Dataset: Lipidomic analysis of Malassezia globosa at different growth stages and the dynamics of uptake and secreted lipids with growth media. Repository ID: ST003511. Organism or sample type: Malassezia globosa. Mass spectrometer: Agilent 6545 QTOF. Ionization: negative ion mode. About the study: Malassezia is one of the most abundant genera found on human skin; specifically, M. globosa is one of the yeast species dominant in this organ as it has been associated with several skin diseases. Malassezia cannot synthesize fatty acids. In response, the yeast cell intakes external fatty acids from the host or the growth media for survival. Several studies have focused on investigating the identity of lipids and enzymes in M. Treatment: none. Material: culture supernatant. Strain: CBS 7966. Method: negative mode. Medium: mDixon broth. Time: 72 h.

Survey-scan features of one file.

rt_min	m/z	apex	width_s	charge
19.51	783.565	4.1e3	6	1
19.52	713.578	4.1e3	6	1
19.57	132.923	2.5e3	10	-
19.93	239.060	3.5e3	6	-
19.97	165.041	2.7e3	6	-
20.05	325.185	4.7e3	310	-
20.41	514.326	3.7e3	41	-
20.43	461.311	3.4e3	41	-
20.58	473.313	3.7e3	11	-
20.58	239.060	3.4e3	5	-
20.59	165.041	3.3e3	4	-
20.59	223.029	2.8e3	4	-
20.60	204.997	3.1e3	7	-
20.60	233.009	2.5e3	6	-
20.91	103.002	3.5e3	35	-
21.04	311.170	3.4e3	87	-
21.16	239.060	3.0e3	6	-
21.16	223.029	2.7e3	7	1
21.23	514.326	3.1e3	39	-
21.35	417.323	5.2e3	6	1
21.35	204.001	3.4e3	5	-
21.36	429.268	5.3e3	4	-
21.36	459.315	3.4e3	5	-
21.37	761.599	3.2e3	5	1
21.37	233.009	2.6e3	9	-
21.37	657.395	8.4e3	3	1
21.37	457.300	7.5e3	4	-
21.37	473.313	5.0e3	13	1
21.38	219.049	3.4e3	8	-
21.38	565.380	3.2e3	5	-
21.38	445.318	3.2e3	5	-
21.38	187.004	2.6e3	10	-
21.39	204.997	5.1e3	6	-
21.69	239.060	3.0e3	5	-
21.75	514.326	2.9e3	34	-
21.80	1528.355	3.1e3	5	1
21.89	515.323	4.5e3	30	-
21.93	489.314	4.0e3	36	-
21.96	488.313	1.4e4	35	-
22.05	447.315	3.0e3	7	-
22.05	565.380	4.1e3	6	-
22.05	290.055	2.8e3	6	-
22.05	233.009	2.6e3	12	-
22.06	105.017	2.6e3	8	-
22.06	187.003	3.3e3	7	-
22.06	428.272	3.1e3	4	-
22.07	657.395	2.1e4	5	1
22.07	204.997	6.2e3	8	-
22.07	473.313	6.0e3	12	1
22.07	761.600	6.0e3	6	1
22.07	456.303	4.6e3	5	-
22.07	458.309	4.5e3	5	-
22.07	223.029	4.3e3	5	-
22.07	291.052	3.9e3	5	-
22.07	165.041	3.2e3	5	-
22.07	457.300	1.7e4	5	1
22.07	429.269	1.0e4	5	1
22.07	417.323	6.4e3	8	-
22.07	459.315	5.5e3	6	-
22.07	501.362	3.1e3	5	-
22.08	239.060	3.5e3	12	-
22.08	458.316	3.4e3	7	-
22.08	204.001	2.9e3	7	-
22.08	313.079	2.7e3	5	-
22.08	218.053	2.7e3	5	-
22.09	219.049	5.0e3	7	-
22.09	445.318	3.9e3	9	-
22.09	659.401	2.7e3	4	1
22.09	416.325	2.5e3	7	-
22.40	223.029	2.6e3	2	-
22.49	514.326	2.9e3	28	-
22.55	515.323	3.7e3	23	-
22.55	485.317	3.4e3	28	-
22.61	487.310	4.7e4	32	-
22.61	339.201	3.9e3	44	-
22.67	165.041	5.5e3	7	-
22.68	313.079	3.8e3	6	-
22.68	239.060	6.9e3	6	-
22.68	204.997	6.6e3	9	-
22.68	204.001	3.1e3	10	-
22.69	429.268	1.1e4	6	1
22.69	417.323	5.2e3	10	-
22.69	297.048	3.3e3	6	1
22.69	105.017	3.3e3	4	-
22.70	457.300	2.0e4	6	-
22.70	223.029	5.1e3	7	-
22.70	218.053	4.2e3	7	-
22.70	658.398	1.0e4	7	1
22.70	565.380	5.2e3	7	1
22.70	763.602	2.7e3	6	-
22.70	500.366	2.6e3	6	-
22.71	445.319	3.8e3	11	-
22.71	428.272	3.3e3	6	-
22.71	145.049	3.1e3	5	-
22.71	219.049	7.1e3	7	-
22.71	458.307	5.2e3	5	-
22.71	501.362	3.7e3	8	-
22.72	657.395	2.0e4	7	-
22.72	291.051	5.0e3	7	-
22.72	456.303	4.5e3	7	-
22.72	290.055	3.4e3	6	-
22.72	529.464	2.6e3	4	-
22.73	761.600	7.7e3	7	1
22.73	460.316	3.4e3	10	-
22.73	187.004	2.8e3	9	-
22.74	459.315	6.6e3	9	-
22.74	415.320	2.5e3	11	-
22.75	233.009	2.6e3	14	-
23.04	515.323	3.8e3	29	-
23.08	489.314	4.1e3	30	-
23.09	165.041	2.6e3	5	-
23.14	514.326	3.1e3	19	-
23.14	486.313	2.1e4	33	-
23.27	165.041	3.0e3	8	-
23.27	105.017	2.7e3	10	-
23.27	658.398	9.0e3	9	1
23.27	458.310	3.8e3	2	-
23.28	458.305	5.2e3	5	-
23.28	239.060	3.2e3	10	-
23.28	233.009	3.0e3	10	-
23.28	429.269	1.1e4	7	1
23.28	219.049	8.2e3	7	-
23.28	204.000	3.9e3	9	-
23.28	529.465	2.7e3	5	1
23.29	761.600	9.6e3	8	1
23.29	204.997	6.6e3	8	1
23.29	218.053	5.8e3	5	-
23.29	565.380	5.5e3	8	-
23.29	290.055	5.1e3	6	-
23.29	145.049	3.7e3	6	-
23.29	457.300	1.7e4	7	-
23.29	428.272	2.6e3	7	-
23.30	657.395	1.9e4	8	-
23.30	291.051	7.4e3	5	1
23.30	456.303	4.7e3	7	-
23.30	297.048	2.7e3	7	1
23.31	223.029	4.5e3	7	-
23.31	501.362	3.9e3	9	-
23.31	191.000	2.8e3	6	-
23.31	453.290	2.6e3	8	-
23.32	445.319	3.7e3	11	-
23.33	458.312	3.7e3	5	-
23.33	187.004	3.1e3	12	-
23.34	460.316	3.6e3	10	-
23.34	459.315	6.9e3	11	-
23.36	417.323	6.0e3	11	-
23.43	1751.413	4.1e3	5	1
23.44	1750.413	3.7e3	5	-
23.68	968.006	2.7e3	24	-
23.70	132.923	2.9e3	14	-
23.72	515.323	3.6e3	16	-
23.72	485.317	3.4e3	18	-
23.77	458.317	3.9e3	3	-
23.79	115.002	3.0e3	7	-
23.80	457.300	1.4e4	8	1
23.80	565.380	5.3e3	9	-
23.80	204.000	4.0e3	11	-
23.81	761.600	1.2e4	9	1
23.81	291.051	8.9e3	6	-
23.81	290.055	7.1e3	4	-
23.81	165.041	6.9e3	5	1
23.81	313.079	5.8e3	4	1
23.81	218.053	5.3e3	7	-
23.81	105.017	3.2e3	6	-
23.81	529.464	2.6e3	4	1
23.82	219.049	1.0e4	7	-
23.82	145.049	5.7e3	3	-
23.82	239.060	8.8e3	5	1
23.82	429.269	7.7e3	7	1
23.82	223.029	6.7e3	8	-
23.82	456.304	4.0e3	6	-
23.82	566.383	2.7e3	9	1
23.83	428.271	2.5e3	5	-
23.84	191.001	3.8e3	5	-
23.86	657.395	1.7e4	11	-
23.86	445.318	5.2e3	39	-
23.87	297.048	5.3e3	7	1
23.87	1824.432	1.5e4	4	1
23.88	1823.432	7.5e3	4	-
23.88	371.067	3.5e3	5	1
23.88	658.398	7.8e3	11	-
23.98	755.626	2.8e3	16	-
23.98	415.308	2.7e3	6	-
24.18	297.048	9.0e3	4	1
24.18	305.048	3.4e3	7	-
24.18	1898.452	2.6e4	3	1
24.18	1897.450	1.4e4	3	-
24.18	371.067	5.3e3	5	-
24.18	187.004	2.9e3	8	-
24.19	218.053	7.4e3	5	-
24.19	191.001	5.7e3	5	-
24.19	144.052	3.8e3	4	-
24.19	318.103	3.2e3	3	-
24.19	304.052	3.0e3	6	-
24.19	219.049	1.5e4	6	-
24.19	291.052	1.1e4	5	-
24.19	290.055	8.1e3	5	-
24.20	429.268	6.4e3	25	-
24.20	319.100	3.5e3	3	-
24.20	145.049	5.0e3	6	-
24.20	529.465	3.1e3	7	-
24.20	1175.779	3.1e3	6	1
24.21	457.300	1.1e4	25	1
24.23	413.309	2.6e3	13	-
24.24	456.303	3.2e3	12	-
24.24	417.323	5.8e3	30	-
24.26	458.312	3.5e3	3	-
24.28	657.395	2.0e4	26	-
24.28	415.317	3.0e3	11	-
24.30	473.313	7.4e3	51	-
24.31	658.398	9.0e3	26	1
24.31	447.314	2.6e3	10	-
24.33	459.315	8.3e3	12	-
24.33	115.921	4.0e3	13	-
24.33	461.312	4.0e3	11	1
24.33	458.316	4.3e3	16	-
24.33	416.324	2.5e3	31	-
24.34	460.317	4.0e3	12	-
24.34	461.330	2.6e3	12	-
24.35	501.362	4.1e3	11	-
24.37	1971.468	9.6e3	4	1
24.39	119.036	4.2e3	26	-
24.40	204.997	8.5e3	50	-
24.41	305.048	4.1e3	5	-
24.41	144.052	3.8e3	4	-
24.41	218.053	9.1e3	5	-
24.41	159.009	5.1e3	8	-
24.41	529.464	3.3e3	8	-
24.41	1175.780	3.2e3	6	1
24.41	319.100	3.2e3	4	1
24.42	130.996	1.4e4	140	1
24.42	191.001	6.3e3	5	-
24.42	217.053	2.7e3	3	-
24.42	265.052	2.5e3	5	-
24.43	318.104	3.0e3	4	-
24.43	761.600	1.1e4	42	-
24.45	509.318	2.5e3	40	-
24.47	566.382	3.7e3	38	-
24.48	762.603	7.0e3	25	1
24.50	459.315	6.6e3	8	1
24.50	298.049	2.8e3	4	-
24.52	415.321	2.8e3	10	-
24.53	487.310	2.3e4	7	1
24.57	145.049	7.8e3	4	-
24.57	219.049	1.8e4	21	-
24.57	318.104	3.3e3	3	-
24.57	319.101	3.2e3	3	-
24.57	730.621	2.6e3	53	-
24.57	305.103	2.5e3	2	-
24.58	304.052	4.4e3	7	-
24.58	289.058	3.5e3	4	-
24.58	277.055	3.2e3	3	-
24.59	204.000	5.4e3	6	-
24.59	729.618	4.3e3	57	-
24.60	371.067	6.5e3	7	-
24.60	453.290	4.3e3	51	-
24.61	297.048	9.1e3	13	-
24.61	223.029	1.4e4	30	-
24.61	239.060	1.3e4	25	-
24.61	224.029	3.1e3	11	-
24.64	293.178	4.7e3	45	1
24.64	458.314	2.6e3	6	-
24.65	487.311	1.6e4	5	1
24.65	565.380	6.9e3	33	-
24.65	501.362	2.5e3	4	-
24.66	165.041	1.1e4	25	-
24.68	115.002	3.6e3	26	-
24.68	144.052	3.4e3	4	-
24.70	218.053	8.8e3	6	-
24.70	217.053	2.9e3	5	-
24.70	149.009	2.7e3	11	-
24.71	240.061	3.2e3	15	-
24.72	451.293	1.0e4	41	1
24.72	313.079	7.8e3	39	-
24.72	745.612	6.9e3	52	-
24.74	486.313	5.6e3	3	-
24.74	459.315	3.9e3	4	-
24.74	746.615	3.8e3	58	-
24.75	488.313	3.1e3	3	-
24.77	133.010	2.6e3	17	-
24.78	290.055	1.1e4	4	-
24.78	191.001	5.5e3	8	-
24.78	289.058	2.8e3	4	-
24.79	291.052	1.5e4	5	-
24.79	130.017	4.0e3	14	-
24.84	104.997	3.0e3	22	-
24.85	104.021	3.0e3	15	-
24.91	103.002	2.6e3	45	-
24.98	105.017	5.1e3	34	-
24.99	130.000	7.9e3	109	-
25.03	277.055	4.6e3	7	-
25.06	205.053	1.2e4	106	-
25.17	204.056	3.5e3	62	-
25.24	276.058	2.6e3	33	-
25.28	103.057	2.9e3	19	-
25.48	1033.988	1.3e5	83	1
25.66	112.986	1.4e4	131	-
25.88	1035.992	5.1e3	74	-
26.81	415.318	2.8e3	4	-
26.81	293.179	2.9e3	36	-
26.82	445.318	3.3e3	19	-
26.82	458.317	2.6e3	5	-
26.83	459.315	4.7e3	6	-
26.88	248.961	3.2e3	36	-
26.89	325.185	4.0e3	19	-
26.90	115.921	6.1e3	28	-
26.93	487.353	3.1e3	3	-
26.93	116.928	2.6e3	6	-
26.96	417.323	3.7e3	23	-
26.96	103.002	2.7e3	28	-
26.96	311.170	2.6e3	14	-
26.96	488.313	2.2e4	18	1
26.98	486.313	3.5e4	18	-
26.99	755.625	2.7e3	14	-
27.01	487.311	7.4e4	19	-
27.01	132.923	4.9e3	27	-
27.01	485.317	5.0e3	18	-
27.02	339.201	2.9e3	8	1
27.05	429.304	2.9e3	17	-
27.05	143.901	2.9e3	9	-
27.08	460.314	6.7e3	16	-
27.10	515.323	7.2e3	19	1
27.10	461.311	1.2e4	16	-
27.10	531.318	3.5e3	19	1
27.13	462.314	4.0e3	13	-
27.14	514.326	5.2e3	19	-
27.20	104.997	6.4e3	30	-
27.20	104.001	3.6e3	8	-
27.26	130.017	4.2e3	40	-
27.28	131.014	6.3e3	37	-
27.31	203.016	3.1e3	28	-
27.31	175.003	2.6e3	29	-
27.33	204.017	4.0e3	26	-
27.34	161.004	2.9e3	25	-
27.35	159.009	8.5e3	37	-
27.36	158.012	6.8e3	32	-
27.37	149.004	3.3e3	21	-
27.37	157.015	2.9e3	23	-
27.40	133.009	5.7e3	61	-
27.40	205.014	4.4e3	33	-
27.41	177.017	3.3e3	3	-
27.48	202.019	3.0e3	23	-
27.51	132.013	4.7e3	53	-
27.70	125.900	4.5e3	58	-
28.10	223.798	2.8e3	75	-
28.34	135.005	4.1e3	43	-
28.52	179.013	2.6e3	11	-
28.62	153.016	2.8e3	7	-
28.63	134.009	3.3e3	34	-
29.09	170.833	3.3e3	61	-
29.73	1033.988	8.2e4	98	-
